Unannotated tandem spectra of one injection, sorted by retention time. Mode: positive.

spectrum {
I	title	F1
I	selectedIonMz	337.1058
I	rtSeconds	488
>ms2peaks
118.084[40]
151.099[41]
184.960[48]
234.946[20]
234.973[21]
237.883[34]
256.126[24]
276.178[51]
278.858[42]
300.801[40]
302.808[35]
335.190[47]
337.109[100]
}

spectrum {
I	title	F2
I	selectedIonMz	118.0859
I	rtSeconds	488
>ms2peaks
112.978[30]
118.086[100]
}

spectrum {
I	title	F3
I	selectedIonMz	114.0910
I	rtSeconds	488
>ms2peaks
75.221[19]
101.549[40]
110.513[38]
114.091[100]
}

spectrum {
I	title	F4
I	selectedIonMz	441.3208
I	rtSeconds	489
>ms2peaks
80.947[14]
162.901[10]
180.922[10]
219.056[11]
255.980[15]
300.970[11]
313.880[14]
348.279[15]
348.787[11]
360.784[12]
431.775[10]
438.505[23]
439.523[12]
441.320[100]
}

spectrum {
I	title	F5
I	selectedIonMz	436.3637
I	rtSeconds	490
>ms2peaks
118.943[81]
172.994[62]
199.890[73]
211.039[78]
320.864[78]
323.261[71]
339.296[70]
358.891[71]
367.193[46]
376.833[46]
391.408[97]
392.348[75]
399.802[100]
419.382[67]
}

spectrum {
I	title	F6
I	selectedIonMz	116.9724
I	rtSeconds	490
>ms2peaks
116.067[100]
}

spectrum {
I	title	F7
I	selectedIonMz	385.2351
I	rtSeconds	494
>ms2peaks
184.061[37]
200.121[21]
216.915[37]
272.852[30]
288.139[31]
289.142[24]
366.794[20]
381.362[14]
383.277[27]
385.240[100]
}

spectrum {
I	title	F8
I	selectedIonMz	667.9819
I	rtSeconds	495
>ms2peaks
89.057[57]
107.967[64]
133.087[100]
192.158[74]
200.864[62]
200.962[66]
204.159[59]
321.905[55]
365.246[54]
387.246[81]
410.429[58]
447.291[56]
665.510[80]
667.981[71]
}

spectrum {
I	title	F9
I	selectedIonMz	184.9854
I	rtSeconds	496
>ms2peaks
84.943[27]
114.964[22]
116.973[38]
120.043[20]
121.108[28]
125.032[38]
126.960[27]
134.978[19]
139.990[35]
143.962[28]
161.972[100]
162.014[40]
163.962[30]
179.982[36]
}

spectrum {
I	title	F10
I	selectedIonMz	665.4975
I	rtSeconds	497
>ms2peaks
99.086[100]
101.094[96]
117.094[77]
175.132[73]
184.120[82]
203.989[89]
237.080[77]
338.283[76]
360.244[94]
364.889[83]
430.722[83]
438.148[93]
621.398[77]
659.479[82]
}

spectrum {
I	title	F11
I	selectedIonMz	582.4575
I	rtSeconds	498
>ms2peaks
89.059[33]
111.080[26]
125.140[39]
127.152[23]
184.884[25]
216.928[22]
220.999[29]
221.150[26]
279.116[23]
309.192[22]
327.205[22]
537.454[25]
563.170[22]
582.460[100]
}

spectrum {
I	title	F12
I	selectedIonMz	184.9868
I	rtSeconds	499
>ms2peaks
115.960[64]
117.985[44]
123.083[53]
139.985[41]
141.982[43]
143.958[100]
148.956[20]
161.972[81]
163.963[33]
168.921[42]
179.976[79]
180.972[40]
}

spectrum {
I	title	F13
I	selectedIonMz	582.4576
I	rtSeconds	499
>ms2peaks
96.116[33]
120.986[32]
133.084[27]
175.094[33]
205.108[53]
257.244[31]
269.049[34]
274.881[30]
289.152[25]
293.185[23]
404.346[22]
508.397[30]
549.660[22]
582.459[100]
}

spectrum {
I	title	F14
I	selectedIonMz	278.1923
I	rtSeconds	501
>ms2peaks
80.947[29]
117.073[35]
149.026[33]
155.081[21]
184.887[15]
196.944[27]
204.077[26]
218.101[13]
233.134[47]
234.130[23]
241.880[35]
261.888[29]
276.175[34]
278.191[100]
}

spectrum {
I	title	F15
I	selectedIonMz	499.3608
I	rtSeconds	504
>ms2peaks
149.058[11]
190.907[11]
223.144[12]
233.073[12]
286.209[14]
339.909[14]
365.832[13]
373.822[12]
404.756[14]
416.708[14]
454.722[11]
459.150[11]
497.294[16]
499.360[100]
}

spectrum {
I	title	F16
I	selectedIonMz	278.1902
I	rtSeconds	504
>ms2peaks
91.057[26]
92.061[22]
126.094[28]
149.022[29]
179.076[39]
191.091[23]
207.019[21]
219.147[16]
233.130[27]
233.194[38]
244.845[28]
245.143[32]
271.868[34]
278.189[100]
}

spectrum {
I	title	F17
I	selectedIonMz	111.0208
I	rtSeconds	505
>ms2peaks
92.998[100]
97.011[77]
98.004[90]
102.954[68]
106.013[100]
107.014[90]
109.017[87]
}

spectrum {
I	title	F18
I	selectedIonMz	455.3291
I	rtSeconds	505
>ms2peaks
90.975[32]
95.014[26]
131.069[27]
209.897[25]
214.097[23]
257.835[21]
320.873[30]
324.908[32]
337.121[26]
398.730[21]
404.079[25]
413.260[28]
430.500[29]
455.334[100]
}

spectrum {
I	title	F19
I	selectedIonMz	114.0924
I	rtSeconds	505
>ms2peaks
101.515[23]
102.513[21]
114.092[100]
}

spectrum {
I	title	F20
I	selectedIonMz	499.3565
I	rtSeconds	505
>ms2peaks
224.110[22]
283.170[18]
323.819[20]
331.937[21]
333.227[17]
347.786[23]
362.925[18]
374.675[21]
416.696[20]
441.324[24]
459.840[24]
468.427[30]
483.349[24]
499.361[100]
}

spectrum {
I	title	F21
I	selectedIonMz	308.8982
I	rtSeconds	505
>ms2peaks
82.042[68]
90.977[42]
162.909[26]
184.890[43]
219.866[28]
221.984[29]
252.105[39]
258.857[29]
260.866[43]
264.129[15]
264.882[42]
288.899[23]
307.144[36]
308.894[100]
}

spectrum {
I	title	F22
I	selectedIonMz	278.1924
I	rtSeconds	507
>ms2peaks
91.055[32]
141.814[28]
191.082[25]
193.099[27]
201.171[22]
202.131[55]
208.896[23]
242.842[21]
252.275[39]
261.901[20]
263.893[26]
271.917[19]
276.268[19]
278.189[100]
}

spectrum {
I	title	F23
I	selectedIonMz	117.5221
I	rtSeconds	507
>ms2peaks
81.684[100]
}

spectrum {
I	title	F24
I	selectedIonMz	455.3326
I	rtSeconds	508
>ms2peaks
123.052[15]
196.978[19]
221.922[13]
224.846[13]
324.782[16]
329.244[14]
347.167[10]
405.847[15]
407.402[11]
411.231[12]
413.807[20]
434.237[14]
453.324[18]
455.331[100]
}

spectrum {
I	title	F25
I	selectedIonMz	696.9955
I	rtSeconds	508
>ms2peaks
117.088[80]
162.901[55]
168.039[59]
215.146[90]
233.174[56]
331.230[62]
361.249[65]
406.809[73]
447.291[100]
476.342[71]
534.388[56]
631.149[53]
686.495[55]
693.455[63]
}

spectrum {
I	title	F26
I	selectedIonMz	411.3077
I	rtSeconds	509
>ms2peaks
105.070[17]
203.076[15]
212.034[12]
238.896[10]
284.828[12]
285.869[10]
350.200[12]
351.160[9]
389.189[16]
389.217[9]
390.814[7]
409.251[17]
409.327[8]
411.310[100]
}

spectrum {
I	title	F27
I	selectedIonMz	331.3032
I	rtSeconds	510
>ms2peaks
105.030[13]
149.059[55]
156.841[26]
162.909[42]
199.210[41]
211.080[54]
218.873[49]
275.149[30]
308.910[54]
329.240[100]
}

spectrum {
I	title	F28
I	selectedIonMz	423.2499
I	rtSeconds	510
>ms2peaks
109.088[53]
152.994[51]
159.994[51]
160.990[86]
179.004[57]
181.034[51]
195.038[60]
293.138[56]
324.818[70]
348.053[54]
377.220[84]
395.227[72]
397.233[100]
400.237[68]
}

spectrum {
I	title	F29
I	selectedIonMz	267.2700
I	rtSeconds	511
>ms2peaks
83.084[86]
111.040[55]
132.988[100]
195.104[98]
212.129[88]
}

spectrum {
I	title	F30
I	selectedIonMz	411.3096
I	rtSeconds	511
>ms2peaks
226.958[40]
242.848[12]
289.176[14]
333.230[3]
351.324[24]
388.781[13]
394.237[19]
408.085[19]
408.454[24]
409.395[22]
409.785[26]
411.308[100]
}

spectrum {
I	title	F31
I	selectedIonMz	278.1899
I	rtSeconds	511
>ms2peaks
80.951[27]
91.057[45]
166.096[44]
179.097[37]
185.047[29]
191.082[37]
203.087[39]
205.092[32]
216.155[32]
218.118[57]
233.139[29]
234.139[44]
267.906[31]
278.190[100]
}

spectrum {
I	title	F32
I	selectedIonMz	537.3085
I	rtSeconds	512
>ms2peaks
184.885[12]
238.945[16]
245.844[16]
250.806[15]
288.926[15]
347.237[12]
378.699[14]
380.109[14]
400.812[14]
422.711[15]
448.760[13]
490.975[11]
522.497[23]
537.308[100]
}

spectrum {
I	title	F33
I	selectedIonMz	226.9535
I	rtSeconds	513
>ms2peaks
80.954[97]
90.977[100]
116.970[81]
133.975[100]
148.917[90]
158.965[82]
179.979[78]
187.979[69]
202.972[82]
}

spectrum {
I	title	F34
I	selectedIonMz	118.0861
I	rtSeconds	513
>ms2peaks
117.959[41]
118.087[100]
118.125[26]
}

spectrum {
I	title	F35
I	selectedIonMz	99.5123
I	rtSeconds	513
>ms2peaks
97.009[41]
99.510[100]
}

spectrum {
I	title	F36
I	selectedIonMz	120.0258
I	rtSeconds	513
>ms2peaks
111.021[100]
112.016[100]
114.980[90]
}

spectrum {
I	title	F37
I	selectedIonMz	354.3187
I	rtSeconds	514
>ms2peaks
115.964[34]
131.087[48]
132.091[51]
151.011[38]
196.105[41]
313.291[55]
315.350[43]
331.300[46]
332.309[42]
333.318[32]
349.312[37]
351.838[33]
352.167[37]
354.319[100]
}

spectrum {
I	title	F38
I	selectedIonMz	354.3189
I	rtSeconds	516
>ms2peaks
123.063[54]
131.089[62]
184.887[53]
211.042[74]
252.086[62]
269.878[48]
271.170[52]
311.286[63]
313.293[52]
314.289[54]
330.941[52]
331.305[100]
332.312[94]
334.826[55]
}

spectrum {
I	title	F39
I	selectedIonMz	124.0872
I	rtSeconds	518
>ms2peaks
123.092[10]
123.967[7]
124.041[12]
124.088[100]
}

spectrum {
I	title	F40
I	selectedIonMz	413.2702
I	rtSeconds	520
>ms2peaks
117.093[100]
127.108[67]
169.086[42]
218.944[83]
277.863[54]
301.144[50]
305.853[41]
346.967[78]
354.173[63]
372.205[57]
373.810[47]
401.828[54]
411.290[55]
411.332[45]
}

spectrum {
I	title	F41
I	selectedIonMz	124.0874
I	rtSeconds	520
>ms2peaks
91.099[10]
124.088[100]
}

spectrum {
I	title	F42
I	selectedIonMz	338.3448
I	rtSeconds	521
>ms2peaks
110.064[27]
123.118[15]
125.131[18]
135.120[29]
151.094[22]
163.150[27]
182.202[16]
190.908[18]
220.887[21]
237.261[24]
243.847[20]
303.310[20]
321.315[29]
338.346[100]
}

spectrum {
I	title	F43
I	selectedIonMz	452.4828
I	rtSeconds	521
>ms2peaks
166.181[20]
190.912[22]
200.194[17]
256.255[24]
258.822[16]
284.292[16]
284.805[15]
307.148[15]
337.023[19]
376.768[19]
413.262[29]
420.751[15]
433.243[25]
452.482[100]
}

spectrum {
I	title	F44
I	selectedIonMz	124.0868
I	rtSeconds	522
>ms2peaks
123.096[5]
124.038[20]
124.087[100]
124.151[2]
}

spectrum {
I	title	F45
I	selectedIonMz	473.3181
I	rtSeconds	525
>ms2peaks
80.953[18]
121.019[18]
184.887[26]
249.070[75]
254.833[18]
284.292[17]
305.130[19]
307.845[19]
361.194[100]
406.849[18]
417.255[33]
418.262[18]
429.000[17]
473.319[60]
}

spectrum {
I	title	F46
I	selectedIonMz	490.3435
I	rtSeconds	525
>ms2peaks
190.923[13]
249.066[33]
300.857[15]
305.134[43]
306.132[17]
312.814[14]
361.190[57]
362.197[15]
381.750[14]
417.257[31]
418.261[20]
427.790[15]
473.319[100]
475.306[15]
}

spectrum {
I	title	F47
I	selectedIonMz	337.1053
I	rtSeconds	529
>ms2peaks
126.141[28]
190.895[33]
199.005[32]
202.903[46]
214.094[29]
291.944[4]
308.912[46]
319.217[24]
321.302[44]
337.107[100]
}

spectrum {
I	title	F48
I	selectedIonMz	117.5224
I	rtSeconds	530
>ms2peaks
89.299[79]
97.270[100]
}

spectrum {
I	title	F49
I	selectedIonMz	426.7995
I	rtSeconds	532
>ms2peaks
143.962[31]
170.966[28]
187.078[28]
200.208[28]
284.818[33]
289.913[25]
306.897[34]
316.142[29]
361.812[26]
378.827[23]
387.685[29]
424.339[28]
424.448[100]
425.285[72]
}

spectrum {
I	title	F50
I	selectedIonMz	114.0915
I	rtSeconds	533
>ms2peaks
101.505[36]
114.091[100]
}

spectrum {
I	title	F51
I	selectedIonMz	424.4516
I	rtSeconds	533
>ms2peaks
90.974[28]
102.090[25]
181.056[32]
189.175[35]
200.197[26]
218.915[27]
265.038[26]
311.817[36]
377.320[27]
385.742[26]
395.229[33]
396.233[27]
404.983[26]
424.453[100]
}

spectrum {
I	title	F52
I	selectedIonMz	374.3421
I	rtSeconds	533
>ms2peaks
88.973[27]
115.960[32]
132.079[23]
135.078[30]
135.966[39]
150.088[32]
175.032[24]
210.134[34]
214.953[21]
227.951[20]
306.897[69]
316.754[23]
335.121[20]
374.338[100]
}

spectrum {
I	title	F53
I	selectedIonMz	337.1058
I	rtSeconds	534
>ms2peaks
107.071[33]
168.036[24]
169.035[31]
199.924[33]
222.912[29]
249.985[4]
277.869[28]
292.040[42]
298.307[56]
312.917[41]
335.266[26]
337.107[100]
}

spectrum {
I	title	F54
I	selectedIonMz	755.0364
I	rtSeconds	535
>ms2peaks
171.119[44]
233.036[44]
240.860[40]
271.212[41]
273.184[100]
278.891[44]
284.810[43]
367.285[44]
435.709[42]
476.668[52]
487.317[59]
669.481[41]
679.445[43]
751.597[44]
}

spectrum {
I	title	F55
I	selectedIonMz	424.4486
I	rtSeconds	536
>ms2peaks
185.047[24]
191.022[31]
229.111[33]
286.821[24]
286.966[40]
313.317[24]
326.709[24]
329.972[23]
360.780[22]
361.283[36]
379.837[42]
382.772[35]
402.238[36]
424.453[100]
}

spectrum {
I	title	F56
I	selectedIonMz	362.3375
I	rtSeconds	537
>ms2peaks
80.956[49]
90.975[49]
158.964[60]
162.912[40]
163.910[51]
177.052[40]
184.890[37]
195.994[31]
226.966[61]
237.852[5]
327.183[37]
332.813[32]
360.233[52]
360.320[100]
}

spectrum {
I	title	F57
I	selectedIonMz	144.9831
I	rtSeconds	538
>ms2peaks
103.961[39]
104.043[36]
121.973[43]
131.979[31]
144.979[100]
}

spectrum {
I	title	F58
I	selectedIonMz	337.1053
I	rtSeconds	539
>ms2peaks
104.064[8]
135.119[30]
137.093[28]
140.142[26]
173.992[27]
198.865[23]
203.056[4]
248.137[28]
263.712[4]
268.300[28]
300.808[24]
319.185[19]
335.186[42]
337.106[100]
}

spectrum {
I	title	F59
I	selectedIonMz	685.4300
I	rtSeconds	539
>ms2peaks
175.134[57]
189.109[50]
190.904[66]
215.143[51]
221.144[54]
282.280[54]
309.224[61]
358.835[50]
371.097[48]
429.099[49]
455.795[46]
552.423[61]
584.614[49]
685.439[100]
}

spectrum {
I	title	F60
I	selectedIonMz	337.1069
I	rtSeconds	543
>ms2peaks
80.953[42]
83.916[42]
97.103[47]
114.090[21]
163.153[39]
176.991[23]
191.129[22]
200.858[39]
255.128[41]
277.184[19]
316.061[29]
333.714[18]
335.190[22]
337.111[100]
}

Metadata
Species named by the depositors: Homo sapiens
MS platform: maXis
Preparation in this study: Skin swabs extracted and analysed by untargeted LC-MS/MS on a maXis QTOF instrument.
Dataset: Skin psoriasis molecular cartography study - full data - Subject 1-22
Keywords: Skin, Psoriasis
Repository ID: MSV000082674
